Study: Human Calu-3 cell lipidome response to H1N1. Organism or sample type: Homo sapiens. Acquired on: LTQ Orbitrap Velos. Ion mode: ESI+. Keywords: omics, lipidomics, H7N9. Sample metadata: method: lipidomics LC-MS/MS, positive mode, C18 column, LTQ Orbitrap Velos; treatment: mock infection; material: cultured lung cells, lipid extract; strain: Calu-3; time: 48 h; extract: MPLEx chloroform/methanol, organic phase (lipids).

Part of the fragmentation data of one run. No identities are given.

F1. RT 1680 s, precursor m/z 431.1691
(98.983,1000)
(147.115,31)
(161.034,379)
(172.974,12)
(179.044,165)
(208.950,381)
(210.947,182)
(225.004,78)
(225.064,15)
(243.015,50)
(311.290,241)
(312.294,99)
(318.918,29)
(319.045,36)
(320.915,72)
(343.011,13)
(361.021,20)
(372.955,13)
(375.107,68)
(413.069,18)
(431.169,613)

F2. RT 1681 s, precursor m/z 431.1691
(161.028,95)
(179.046,29)
(208.908,98)
(210.951,60)
(224.925,73)
(311.255,311)
(312.277,152)
(318.909,612)
(320.855,1000)
(321.746,15)
(342.915,37)
(357.148,16)
(375.084,171)
(413.176,61)
(431.173,89)

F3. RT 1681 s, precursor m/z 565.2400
(91.053,57)
(121.099,35)
(141.068,69)
(147.115,245)
(159.078,220)
(175.013,88)
(193.038,70)
(197.129,34)
(205.039,34)
(213.161,71)
(215.140,385)
(223.048,836)
(239.043,213)
(241.059,157)
(243.171,56)
(244.994,54)
(271.202,366)
(279.110,372)
(297.120,70)
(321.024,225)
(335.172,68)
(359.077,34)
(377.086,449)
(397.054,141)
(433.148,88)
(453.116,208)
(509.178,130)
(565.239,1000)

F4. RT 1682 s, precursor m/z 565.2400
(159.125,20)
(215.087,69)
(239.073,12)
(241.156,24)
(271.266,102)
(279.101,108)
(321.033,26)
(335.166,193)
(371.037,125)
(377.215,39)
(393.399,16)
(453.170,146)
(480.330,15)
(505.335,29)
(507.256,30)
(509.200,1000)
(510.228,18)
(546.772,34)
(547.469,72)
(548.362,70)
(550.418,13)

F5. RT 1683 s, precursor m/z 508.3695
(104.136,42)
(125.026,17)
(181.001,47)
(184.048,20)
(210.162,15)
(240.031,107)
(283.191,10)
(307.234,11)
(361.701,10)
(386.283,8)
(421.419,12)
(423.172,22)
(434.103,16)
(445.408,25)
(448.249,24)
(449.465,26)
(450.344,15)
(451.440,18)
(453.144,14)
(463.337,12)
(464.273,10)
(465.195,24)
(472.461,25)
(480.519,11)
(490.333,191)
(491.420,67)
(499.436,17)
(508.373,1000)

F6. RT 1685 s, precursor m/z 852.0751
(422.067,13)
(578.643,11)
(634.271,11)
(666.744,21)
(667.649,40)
(684.603,13)
(754.775,18)
(755.969,11)
(764.530,55)
(765.511,45)
(766.379,58)
(767.200,22)
(770.471,18)
(775.082,18)
(792.480,107)
(793.706,178)
(808.227,22)
(810.067,13)
(832.703,18)
(834.264,229)
(835.063,1000)

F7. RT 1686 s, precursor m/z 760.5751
(183.997,1000)
(184.854,16)
(217.200,24)
(219.212,61)
(220.188,28)
(280.995,23)
(282.983,19)
(431.274,21)
(468.263,61)
(469.220,56)
(504.401,17)
(505.151,18)
(522.610,19)
(524.248,135)
(525.249,260)
(547.388,19)
(575.504,77)
(606.578,26)
(630.146,75)
(631.247,247)
(675.301,25)
(686.584,20)
(687.374,40)
(700.291,20)
(716.291,14)
(717.438,19)
(742.517,38)
(743.490,67)

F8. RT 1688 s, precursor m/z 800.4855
(184.052,1000)
(510.460,113)
(556.420,104)
(563.443,73)
(564.376,92)
(582.209,96)
(592.643,115)
(593.680,274)
(613.513,54)
(615.784,116)
(657.593,84)
(659.641,53)
(684.424,86)
(689.335,82)
(702.606,53)
(710.520,138)
(714.244,86)
(715.944,91)
(739.471,65)
(741.651,268)
(744.166,87)
(764.432,207)
(769.249,61)
(779.161,77)
(782.428,614)
(783.466,58)
(789.788,59)
(800.483,961)

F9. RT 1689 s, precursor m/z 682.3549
(177.171,30)
(238.141,37)
(371.246,31)
(379.053,52)
(400.287,51)
(413.120,40)
(426.266,39)
(453.009,33)
(469.361,34)
(487.284,29)
(496.446,47)
(497.531,77)
(511.198,35)
(581.090,44)
(585.125,80)
(592.284,30)
(601.467,29)
(622.367,62)
(623.561,71)
(624.465,96)
(637.360,1000)
(647.369,49)
(650.382,99)
(663.655,79)
(664.481,131)
(665.588,450)
(673.267,172)
(674.001,60)

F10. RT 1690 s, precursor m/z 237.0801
(116.967,767)
(134.977,101)
(152.987,29)
(195.033,1000)
(227.922,18)
(237.080,67)

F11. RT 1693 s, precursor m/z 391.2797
(113.064,302)
(148.946,804)
(167.012,163)
(187.177,10)
(195.143,12)
(247.051,15)
(251.042,41)
(260.981,262)
(278.060,11)
(279.101,1000)
(315.222,11)
(331.236,17)
(347.212,11)
(373.308,105)
(374.100,35)

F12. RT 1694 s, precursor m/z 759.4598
(161.055,10)
(183.975,204)
(185.035,15)
(203.094,25)
(217.114,87)
(219.086,240)
(281.024,19)
(282.022,22)
(468.178,332)
(503.131,12)
(504.146,20)
(524.256,1000)
(525.311,10)
(564.438,22)
(574.217,35)
(605.639,60)
(627.984,15)
(630.162,774)
(674.453,18)
(685.223,12)
(686.230,184)
(699.455,23)
(700.475,21)
(701.384,17)
(740.812,19)
(741.561,54)
(742.398,98)

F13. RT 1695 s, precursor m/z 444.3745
(183.050,15)
(188.136,39)
(249.930,13)
(257.192,11)
(272.256,11)
(275.237,12)
(279.274,11)
(298.257,17)
(310.191,38)
(311.290,1000)
(312.294,42)
(317.187,17)
(325.395,101)
(341.025,22)
(358.217,32)
(370.258,16)
(380.239,14)
(384.321,63)
(385.287,72)
(386.473,16)
(388.263,35)
(393.292,20)
(400.361,26)
(402.257,33)
(408.898,32)
(424.189,11)
(426.477,111)
(427.338,169)

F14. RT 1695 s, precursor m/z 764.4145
(128.105,6)
(184.071,52)
(185.074,7)
(216.096,9)
(219.171,110)
(241.154,12)
(242.075,27)
(285.081,73)
(300.092,15)
(327.163,16)
(328.086,148)
(518.254,22)
(546.249,397)
(736.419,82)
(764.415,1000)

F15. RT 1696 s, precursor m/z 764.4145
(184.086,16)
(285.152,106)
(328.098,165)
(329.113,13)
(518.340,11)
(546.290,1000)
(547.349,180)
(579.630,40)
(627.777,11)
(679.339,11)
(705.591,27)
(708.372,28)
(709.488,11)
(715.270,26)
(720.234,13)
(736.552,266)
(737.486,85)
(746.762,43)

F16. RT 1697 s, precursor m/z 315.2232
(91.053,98)
(109.100,21)
(117.068,515)
(120.981,16)
(121.099,18)
(138.991,44)
(147.078,29)
(153.082,12)
(159.115,19)
(182.040,15)
(187.072,47)
(187.109,324)
(199.107,25)
(203.054,12)
(212.904,44)
(213.122,14)
(227.140,42)
(237.918,13)
(256.890,13)
(257.884,42)
(258.246,12)
(269.186,55)
(274.964,161)
(275.966,13)
(284.961,22)
(297.214,19)
(312.881,14)
(315.223,1000)

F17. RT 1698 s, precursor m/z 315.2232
(117.017,1000)
(140.052,39)
(156.096,37)
(158.103,58)
(175.194,53)
(185.123,47)
(187.019,969)
(189.134,111)
(193.096,74)
(195.074,132)
(203.048,49)
(206.109,46)
(213.011,174)
(219.150,38)
(231.140,67)
(237.175,95)
(241.172,238)
(245.066,56)
(252.256,40)
(255.106,245)
(258.078,58)
(269.083,332)
(274.114,61)
(279.118,45)
(285.003,80)
(287.108,87)
(297.154,513)
(297.902,102)

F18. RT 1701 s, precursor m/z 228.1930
(115.113,11)
(129.139,17)
(151.069,28)
(155.128,12)
(175.131,326)
(193.142,817)
(210.156,132)
(211.154,1000)

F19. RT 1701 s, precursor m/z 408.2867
(93.069,121)
(95.084,377)
(97.100,49)
(107.084,204)
(109.100,410)
(111.116,44)
(119.015,120)
(119.084,48)
(121.100,317)
(123.115,329)
(133.100,41)
(135.115,265)
(136.041,1000)
(137.131,164)
(147.115,68)
(148.041,47)
(149.130,396)
(161.130,75)
(163.146,148)
(175.146,51)
(177.161,81)
(189.161,63)
(191.177,97)
(203.177,74)
(205.192,60)
(217.192,69)
(273.254,69)
(408.284,99)

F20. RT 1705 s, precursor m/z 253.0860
(93.115,29)
(95.084,54)
(98.983,35)
(108.925,487)
(109.099,52)
(116.967,365)
(123.115,53)
(123.914,27)
(126.936,119)
(132.961,207)
(135.115,41)
(137.130,40)
(139.110,36)
(150.954,164)
(150.971,55)
(165.161,36)
(168.982,1000)
(193.000,197)
(195.033,616)
(196.167,47)
(197.115,45)
(207.207,60)
(211.028,139)
(229.920,606)
(235.142,34)
(235.164,67)
(235.201,72)
(239.916,129)

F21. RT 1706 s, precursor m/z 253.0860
(111.130,55)
(123.119,23)
(125.104,15)
(137.048,31)
(141.053,18)
(143.168,17)
(147.116,22)
(153.153,15)
(155.150,36)
(163.023,28)
(165.145,14)
(169.086,47)
(171.181,21)
(175.040,86)
(177.147,92)
(178.089,17)
(183.139,20)
(192.994,291)
(195.030,1000)
(197.103,28)
(207.208,103)
(209.188,18)
(210.977,539)
(217.149,202)
(218.216,15)
(225.117,29)
(235.167,751)
(236.282,33)

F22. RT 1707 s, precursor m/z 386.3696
(223.026,12)
(297.239,46)
(308.231,10)
(324.349,155)
(325.263,1000)
(326.055,33)
(327.152,90)
(328.402,17)
(344.146,16)
(351.202,28)
(354.250,486)
(357.264,15)
(368.272,570)
(369.244,79)
(377.824,25)

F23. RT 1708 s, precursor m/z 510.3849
(104.106,1000)
(124.998,37)
(184.071,186)
(510.384,434)

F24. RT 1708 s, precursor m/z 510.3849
(184.037,70)
(240.132,95)
(282.238,64)
(286.144,63)
(298.279,64)
(338.408,69)
(394.300,70)
(408.334,68)
(425.265,156)
(433.262,198)
(434.353,130)
(447.405,68)
(449.403,698)
(450.480,235)
(451.361,255)
(452.109,217)
(453.156,120)
(454.387,109)
(465.286,101)
(466.500,151)
(467.966,78)
(474.527,121)
(475.426,56)
(478.198,62)
(484.432,78)
(492.431,1000)
(493.430,823)
(502.048,140)

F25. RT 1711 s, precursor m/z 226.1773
(105.109,23)
(149.130,34)
(153.036,24)
(155.052,11)
(173.134,260)
(191.168,300)
(198.156,28)
(208.108,1000)
(209.085,568)
(209.867,13)

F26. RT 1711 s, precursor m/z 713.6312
(121.100,11)
(135.079,150)
(136.087,11)
(149.094,106)
(163.111,12)
(163.146,62)
(184.071,31)
(189.124,17)
(191.140,1000)
(265.119,12)
(267.135,12)
(318.141,34)
(321.181,37)
(323.197,38)
(328.955,14)
(377.242,14)
(379.257,13)

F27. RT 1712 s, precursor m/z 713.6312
(191.110,31)
(321.177,90)
(328.339,66)
(377.264,77)
(401.160,12)
(422.041,19)
(436.309,12)
(443.678,14)
(456.287,11)
(463.341,45)
(504.258,33)
(505.134,11)
(518.285,27)
(528.215,75)
(555.430,10)
(574.344,11)
(584.294,64)
(585.359,10)
(615.564,27)
(640.457,161)
(651.971,10)
(653.452,25)
(654.794,25)
(655.522,38)
(657.398,25)
(695.416,151)
(696.393,1000)

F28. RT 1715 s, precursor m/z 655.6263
(188.107,29)
(203.002,30)
(269.843,30)
(328.673,68)
(345.118,43)
(385.247,36)
(441.284,31)
(518.659,47)
(520.155,31)
(525.286,33)
(533.304,65)
(557.435,32)
(559.951,35)
(570.372,31)
(571.205,38)
(579.427,57)
(581.493,45)
(595.204,56)
(596.241,49)
(597.278,107)
(598.189,44)
(599.276,254)
(610.836,51)
(612.123,69)
(619.203,37)
(620.464,39)
(637.714,346)
(638.456,1000)

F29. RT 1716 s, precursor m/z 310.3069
(106.976,83)
(153.027,48)
(163.122,75)
(166.034,69)
(176.021,97)
(181.191,60)
(184.033,72)
(192.092,64)
(197.175,51)
(203.124,63)
(209.150,69)
(210.250,61)
(218.192,218)
(222.158,81)
(228.278,216)
(232.129,100)
(235.215,123)
(250.299,104)
(251.235,62)
(256.101,59)
(265.123,265)
(266.145,89)
(268.243,294)
(272.032,55)
(275.280,183)
(292.254,1000)
(293.156,574)
(294.193,73)

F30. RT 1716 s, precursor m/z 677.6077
(108.014,44)
(128.145,38)
(184.070,1000)
(185.075,81)
(187.013,42)
(301.757,36)
(315.089,46)
(350.298,49)
(366.741,40)
(399.249,38)
(417.951,45)
(448.040,52)
(477.727,47)
(578.856,39)
(581.089,42)

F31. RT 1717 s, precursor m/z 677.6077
(184.030,21)
(350.272,1000)
(351.127,20)
(403.428,18)
(459.372,34)
(475.291,19)
(495.191,21)
(533.615,21)
(566.335,18)
(579.938,42)
(583.375,33)
(585.619,23)
(589.503,18)
(592.335,46)
(593.149,29)
(603.476,18)
(605.513,22)
(617.409,87)
(619.035,55)
(620.321,37)
(621.415,45)
(633.472,44)
(642.467,20)
(645.984,47)
(647.458,22)
(659.486,252)
(660.333,89)
(668.431,20)

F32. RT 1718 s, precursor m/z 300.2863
(153.943,27)
(200.223,62)
(214.171,29)
(218.025,59)
(244.124,56)
(250.278,30)
(254.316,169)
(256.235,79)
(270.296,136)
(272.264,15)
(282.233,1000)
(283.226,639)

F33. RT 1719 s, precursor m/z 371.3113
(111.055,11)
(128.963,135)
(146.986,111)
(160.925,13)
(194.971,126)
(203.151,13)
(241.094,158)
(252.790,13)
(259.110,549)
(265.266,19)
(279.296,24)
(280.999,17)
(281.984,28)
(283.092,135)
(286.990,13)
(294.930,75)
(297.295,21)
(309.189,38)
(310.895,60)
(313.105,21)
(315.157,11)
(326.274,14)
(328.944,535)
(330.033,19)
(353.209,1000)
(354.218,52)
(355.120,206)

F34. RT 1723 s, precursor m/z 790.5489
(184.143,135)
(464.469,21)
(466.178,22)
(477.283,90)
(478.207,42)
(502.321,26)
(568.073,26)
(591.460,24)
(605.542,1000)
(606.390,29)
(628.298,23)
(644.586,34)
(645.415,32)
(648.602,21)
(649.698,27)
(690.627,37)
(692.474,25)
(705.287,20)
(716.053,25)
(731.609,249)
(743.097,62)
(745.027,21)
(747.575,68)
(755.355,34)
(758.612,21)
(768.939,33)
(772.629,499)
(773.729,102)

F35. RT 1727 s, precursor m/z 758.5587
(184.018,1000)
(280.990,169)
(340.976,30)
(355.053,20)
(364.396,21)
(365.243,43)
(392.396,19)
(395.287,14)
(429.142,149)
(430.147,28)
(431.263,15)
(489.381,20)
(503.001,191)
(504.073,47)
(522.628,15)
(537.147,28)
(617.751,20)
(673.070,15)
(673.797,22)
(698.509,15)
(699.463,65)
(700.358,20)
(714.564,18)
(723.432,34)
(726.447,35)
(740.498,141)
(741.445,102)
(742.281,16)

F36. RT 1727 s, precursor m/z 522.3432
(95.084,56)
(104.106,626)
(107.924,34)
(108.043,39)
(120.867,33)
(124.998,124)
(136.899,31)
(152.022,35)
(181.023,149)
(184.071,1000)
(185.150,91)
(208.982,85)
(223.974,139)
(224.975,175)
(234.827,29)
(234.842,27)
(240.095,142)
(249.992,54)
(250.990,162)
(263.893,34)
(265.998,37)
(281.001,73)
(426.277,39)
(433.308,95)
(444.754,33)
(495.905,50)
(518.576,32)

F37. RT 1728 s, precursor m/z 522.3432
(184.047,212)
(194.932,82)
(305.255,64)
(328.317,54)
(340.095,50)
(350.292,52)
(388.935,50)
(416.154,79)
(433.298,141)
(437.143,111)
(442.206,58)
(448.308,77)
(450.942,87)
(459.375,87)
(462.393,325)
(463.424,178)
(464.568,73)
(465.274,50)
(471.487,50)
(477.463,64)
(478.571,58)
(480.130,52)
(487.530,70)
(492.286,56)
(503.815,104)
(504.456,913)
(505.330,1000)
(514.212,110)

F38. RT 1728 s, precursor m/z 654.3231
(99.025,13)
(329.092,64)
(330.095,55)
(369.177,27)
(370.181,34)
(385.155,15)
(386.158,31)
(409.057,48)
(410.061,39)
(448.163,12)
(485.088,10)
(486.093,14)
(541.149,103)
(542.152,335)
(597.210,133)
(598.214,1000)
(637.296,21)

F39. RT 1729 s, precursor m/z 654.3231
(329.143,21)
(369.203,112)
(370.220,116)
(385.208,16)
(386.213,19)
(447.194,28)
(448.237,41)
(541.262,43)
(542.198,101)
(597.281,144)
(598.261,1000)
(599.107,32)
(622.524,10)
(636.361,17)
(637.366,219)

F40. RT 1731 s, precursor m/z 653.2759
(99.025,19)
(181.023,21)
(184.070,11)
(329.092,96)
(369.177,195)
(385.154,47)
(409.058,78)
(447.163,64)
(485.087,17)
(541.150,370)
(597.211,1000)
(653.272,678)

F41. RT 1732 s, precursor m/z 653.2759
(329.059,22)
(369.162,205)
(385.201,26)
(447.158,66)
(541.197,109)
(597.253,1000)
(598.042,23)

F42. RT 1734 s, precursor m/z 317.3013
(75.030,249)
(93.072,999)
(97.102,17)
(107.080,70)
(121.039,11)
(125.164,12)
(127.098,32)
(135.161,13)
(141.134,21)
(149.100,17)
(155.072,60)
(167.055,15)
(189.185,22)
(207.001,18)
(211.103,11)
(214.093,14)
(225.220,51)
(235.123,32)
(243.186,49)
(255.305,14)
(257.098,17)
(258.929,13)
(261.204,42)
(271.213,43)
(273.963,12)
(275.190,29)
(299.246,1000)

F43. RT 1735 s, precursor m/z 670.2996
(184.055,51)
(283.257,20)
(341.341,26)
(353.420,23)
(369.185,24)
(381.341,24)
(386.275,19)
(396.275,36)
(483.452,24)
(497.205,60)
(527.543,31)
(545.302,25)
(562.179,20)
(585.168,76)
(588.406,26)
(607.537,20)
(609.303,21)
(610.448,35)
(612.382,28)
(614.355,465)
(616.378,26)
(627.045,52)
(628.032,27)
(633.959,25)
(635.498,24)
(640.358,22)
(652.279,148)
(653.293,1000)

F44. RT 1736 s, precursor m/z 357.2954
(95.931,10)
(109.100,13)
(115.038,276)
(120.033,13)
(128.953,12)
(133.048,16)
(174.837,13)
(208.938,12)
(209.910,26)
(219.112,15)
(227.922,140)
(237.916,45)
(265.238,13)
(265.938,16)
(267.964,298)
(279.953,29)
(285.003,15)
(287.004,66)
(296.291,17)
(298.844,49)
(301.121,17)
(316.854,1000)
(317.858,39)
(323.012,16)
(326.850,220)
(339.260,26)
(344.209,12)

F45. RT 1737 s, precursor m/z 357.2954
(87.109,19)
(114.994,262)
(128.953,11)
(133.090,226)
(141.085,17)
(191.086,21)
(216.978,14)
(221.041,11)
(226.135,31)
(227.174,259)
(245.124,1000)
(265.236,27)
(269.212,17)
(280.811,17)
(282.178,13)
(283.205,69)
(297.173,40)
(298.101,17)
(299.250,17)
(300.268,16)
(301.185,35)
(315.284,18)
(315.970,19)
(321.200,10)
(339.179,276)
(340.188,74)

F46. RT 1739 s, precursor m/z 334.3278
(109.138,45)
(123.115,50)
(135.019,40)
(146.157,38)
(159.159,44)
(171.116,48)
(180.108,35)
(198.086,47)
(202.194,50)
(204.008,35)
(210.165,98)
(212.164,89)
(214.164,40)
(215.145,100)
(226.218,109)
(238.240,88)
(242.107,43)
(246.106,116)
(266.237,47)
(274.073,38)
(275.073,60)
(276.164,45)
(280.285,39)
(290.194,50)
(291.159,61)
(298.215,90)
(316.234,191)
(317.355,1000)

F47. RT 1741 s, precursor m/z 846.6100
(506.489,48)
(530.411,48)
(548.472,27)
(556.415,27)
(562.313,67)
(564.027,50)
(590.322,25)
(605.684,41)
(621.602,40)
(642.577,24)
(661.648,1000)
(705.783,45)
(715.282,39)
(726.706,49)
(732.235,30)
(756.610,25)
(759.565,124)
(761.587,83)
(785.653,29)
(786.593,52)
(787.456,46)
(789.056,38)
(803.293,23)
(815.234,23)
(819.706,74)
(828.637,284)
(829.425,100)
(837.642,45)

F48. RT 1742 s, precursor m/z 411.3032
(95.084,12)
(113.056,6)
(137.130,6)
(141.069,6)
(159.113,5)
(186.945,17)
(217.015,176)
(250.868,6)
(259.099,6)
(267.117,11)
(267.182,6)
(279.152,6)
(323.181,10)
(324.919,8)
(327.073,184)
(350.051,6)
(369.119,36)
(397.092,7)
(406.273,7)
(411.302,1000)

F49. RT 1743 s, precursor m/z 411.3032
(177.103,14)
(193.096,13)
(216.951,520)
(219.124,9)
(227.083,7)
(235.179,8)
(241.085,7)
(275.307,15)
(277.153,9)
(281.264,15)
(315.119,18)
(326.107,16)
(327.018,11)
(334.311,7)
(335.238,10)
(337.070,13)
(351.147,33)
(352.268,8)
(353.186,8)
(355.339,8)
(365.398,11)
(369.190,114)
(379.198,16)
(381.350,8)
(383.424,14)
(393.191,205)
(394.311,50)
(411.299,1000)

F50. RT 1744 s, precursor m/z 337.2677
(95.093,30)
(99.109,22)
(111.149,50)
(113.051,22)
(123.111,53)
(125.014,27)
(153.165,23)
(165.200,43)
(195.193,23)
(213.128,52)
(227.112,35)
(233.277,32)
(238.224,94)
(239.198,22)
(251.309,26)
(259.175,91)
(263.151,60)
(265.197,28)
(277.307,131)
(279.095,151)
(289.174,38)
(293.237,30)
(295.259,254)
(301.268,72)
(304.368,28)
(309.380,88)
(319.324,1000)
(320.287,184)

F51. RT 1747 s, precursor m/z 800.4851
(184.065,1000)
(339.303,100)
(496.701,111)
(518.267,91)
(544.680,127)
(567.751,129)
(592.608,114)
(593.576,294)
(615.669,159)
(650.376,91)
(659.782,224)
(682.121,97)
(695.391,102)
(703.463,99)
(713.561,262)
(715.686,256)
(738.381,98)
(740.228,169)
(742.144,105)
(742.876,207)
(756.499,259)
(757.641,85)
(758.723,131)
(764.600,245)
(769.279,141)
(770.354,101)
(782.466,552)
(783.357,324)
